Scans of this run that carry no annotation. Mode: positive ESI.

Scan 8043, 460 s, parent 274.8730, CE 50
58.3952 | 36
116.3332 | 32
149.8524 | 37
228.4109 | 100

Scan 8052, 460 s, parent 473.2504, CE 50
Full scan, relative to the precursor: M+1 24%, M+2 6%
54.9631 | 95
97.0093 | 78
113.0934 | 76
128.8605 | 86
345.1805 | 100

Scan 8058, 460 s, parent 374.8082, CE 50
207.0791 | 26
228.4035 | 100
228.4349 | 58
297.8392 | 25
360.1873 | 28

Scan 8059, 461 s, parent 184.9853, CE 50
41.9541 | 93
44.6396 | 87
56.2983 | 100
84.4093 | 98
86.5852 | 93
112.1760 | 89
115.8140 | 88

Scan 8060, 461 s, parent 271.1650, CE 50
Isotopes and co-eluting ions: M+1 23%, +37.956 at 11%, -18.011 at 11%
92.1168 | 5
101.7293 | 5
139.3228 | 5
228.4063 | 100
228.4383 | 32

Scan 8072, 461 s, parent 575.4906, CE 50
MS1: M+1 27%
95.4726 | 44
128.5103 | 50
185.2638 | 41
200.9609 | 44
228.3985 | 71
228.4281 | 100
326.6690 | 44

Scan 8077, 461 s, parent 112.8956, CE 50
47.0035 | 100

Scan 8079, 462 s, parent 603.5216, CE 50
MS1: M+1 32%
85.8866 | 63
149.4756 | 58
155.0518 | 58
228.4067 | 100
228.4321 | 76

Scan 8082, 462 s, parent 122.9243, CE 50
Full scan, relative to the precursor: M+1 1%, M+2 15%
44.1456 | 92
49.0026 | 81
61.5938 | 87
72.7281 | 86
101.4314 | 100

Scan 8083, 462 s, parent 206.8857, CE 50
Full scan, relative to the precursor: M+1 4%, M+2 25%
48.7921 | 100
54.1665 | 75
58.5443 | 82
79.8796 | 85
160.5323 | 76

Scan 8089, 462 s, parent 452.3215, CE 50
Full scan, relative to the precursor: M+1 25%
63.0533 | 100
65.9628 | 75
73.9574 | 82
91.9622 | 81

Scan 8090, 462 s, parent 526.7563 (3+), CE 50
228.4029 | 62
228.4285 | 100
858.1995 | 50

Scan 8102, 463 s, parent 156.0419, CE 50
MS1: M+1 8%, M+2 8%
92.8815 | 43
97.0856 | 45
110.0714 | 100
142.0346 | 42
156.0425 | 55

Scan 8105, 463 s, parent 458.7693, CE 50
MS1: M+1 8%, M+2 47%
101.8856 | 17
129.1345 | 17
228.3995 | 64
228.4316 | 100

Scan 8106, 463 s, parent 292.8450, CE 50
165.8766 | 14
228.4171 | 100
247.7147 | 16

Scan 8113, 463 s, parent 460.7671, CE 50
70.3361 | 52
96.0068 | 45
97.3989 | 45
102.3697 | 49
105.0491 | 54
115.6064 | 43
127.6904 | 46
160.5173 | 46
228.4217 | 100

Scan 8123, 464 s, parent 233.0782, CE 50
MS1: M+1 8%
63.1424 | 18
65.7617 | 18
69.9189 | 17
81.2090 | 16
93.8150 | 20
196.7336 | 17
228.4057 | 100
228.4363 | 27

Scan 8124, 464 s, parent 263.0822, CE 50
56.4172 | 35
58.5556 | 33
63.2974 | 32
70.0651 | 100
123.4181 | 38
128.8031 | 37
165.6585 | 33
228.4313 | 74

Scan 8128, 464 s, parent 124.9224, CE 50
42.8562 | 92
52.4951 | 100
74.3590 | 95
112.8990 | 88

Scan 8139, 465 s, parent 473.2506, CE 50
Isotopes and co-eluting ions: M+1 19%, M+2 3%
90.3341 | 32
228.3980 | 38
228.4240 | 100
244.7242 | 31

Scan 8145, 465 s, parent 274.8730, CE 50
108.2821 | 13
128.3229 | 14
166.0166 | 17
228.4167 | 100

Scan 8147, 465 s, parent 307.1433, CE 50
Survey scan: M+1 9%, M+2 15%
50.2721 | 58
54.1942 | 49
55.7019 | 48
56.9082 | 46
85.4067 | 47
94.5103 | 50
179.6175 | 47
186.6362 | 50
213.7374 | 57
228.4244 | 100
261.1383 | 74
300.5622 | 69

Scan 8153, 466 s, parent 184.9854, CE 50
44.1320 | 93
46.3989 | 84
57.2519 | 86
72.6844 | 100
112.5425 | 91
125.7473 | 90
146.0902 | 82
181.7810 | 87
182.8657 | 98

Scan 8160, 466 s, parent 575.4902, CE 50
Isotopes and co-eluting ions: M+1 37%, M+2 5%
62.3329 | 14
81.2045 | 14
142.6837 | 16
157.3847 | 16
228.4077 | 100
228.4390 | 36
250.0117 | 15
265.0178 | 15

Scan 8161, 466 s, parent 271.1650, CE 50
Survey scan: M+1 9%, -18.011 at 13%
62.7941 | 23
62.8195 | 22
70.0649 | 30
92.6368 | 21
110.3383 | 20
110.9940 | 21
228.4183 | 100

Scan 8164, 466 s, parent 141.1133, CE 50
72.0804 | 83
141.1135 | 100

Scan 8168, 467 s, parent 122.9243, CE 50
62.9158 | 93
63.3011 | 84
74.1629 | 96
88.2480 | 84
106.3920 | 100
116.9898 | 89

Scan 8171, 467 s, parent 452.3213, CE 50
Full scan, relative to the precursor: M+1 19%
51.7876 | 28
72.7432 | 25
80.7516 | 26
85.7603 | 25
89.0593 | 29
104.0300 | 34
199.0218 | 28
228.4008 | 50
228.4322 | 100

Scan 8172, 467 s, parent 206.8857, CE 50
51.3347 | 100
64.6372 | 92

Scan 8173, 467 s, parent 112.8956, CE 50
44.0493 | 100
78.1914 | 81
86.8904 | 85

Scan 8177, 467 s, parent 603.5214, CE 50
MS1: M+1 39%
70.1123 | 35
73.2492 | 27
82.9714 | 26
228.4125 | 100
345.3886 | 33
460.5376 | 33

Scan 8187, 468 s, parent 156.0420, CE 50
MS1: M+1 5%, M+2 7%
43.9285 | 50
94.0107 | 48
110.0714 | 91
156.0422 | 100

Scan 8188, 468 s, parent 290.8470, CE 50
63.9960 | 81
70.9612 | 91
136.1398 | 86
231.8470 | 100

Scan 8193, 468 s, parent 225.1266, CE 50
58.0651 | 39
67.0026 | 35
84.0444 | 100
86.0962 | 65

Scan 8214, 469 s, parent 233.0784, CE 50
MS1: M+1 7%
68.9451 | 23
94.7830 | 24
138.0896 | 23
228.4136 | 100

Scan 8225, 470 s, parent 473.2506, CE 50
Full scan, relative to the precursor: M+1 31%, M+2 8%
228.4019 | 100
228.4314 | 87
261.8400 | 40
265.6391 | 48
298.4863 | 45
409.0427 | 54

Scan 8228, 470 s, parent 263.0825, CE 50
70.0651 | 50
71.4147 | 24
210.7622 | 26
228.4243 | 100
236.1671 | 25

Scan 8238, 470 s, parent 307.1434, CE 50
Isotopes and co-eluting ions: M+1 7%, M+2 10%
57.5767 | 21
80.4249 | 26
144.6983 | 21
228.3972 | 33
228.4282 | 100
284.6741 | 19

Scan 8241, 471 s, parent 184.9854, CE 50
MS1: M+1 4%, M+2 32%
46.4510 | 76
57.8377 | 67
59.6764 | 72
89.7667 | 70
112.7874 | 100
129.7198 | 67
142.6359 | 73
143.5464 | 67
176.2730 | 75

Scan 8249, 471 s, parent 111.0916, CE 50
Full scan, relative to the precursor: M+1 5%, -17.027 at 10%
70.0651 | 42
111.0913 | 100

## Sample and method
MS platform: Thermo Orbitrap Exploris 240
Run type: blank
This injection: material: Bacterial cells
Dataset: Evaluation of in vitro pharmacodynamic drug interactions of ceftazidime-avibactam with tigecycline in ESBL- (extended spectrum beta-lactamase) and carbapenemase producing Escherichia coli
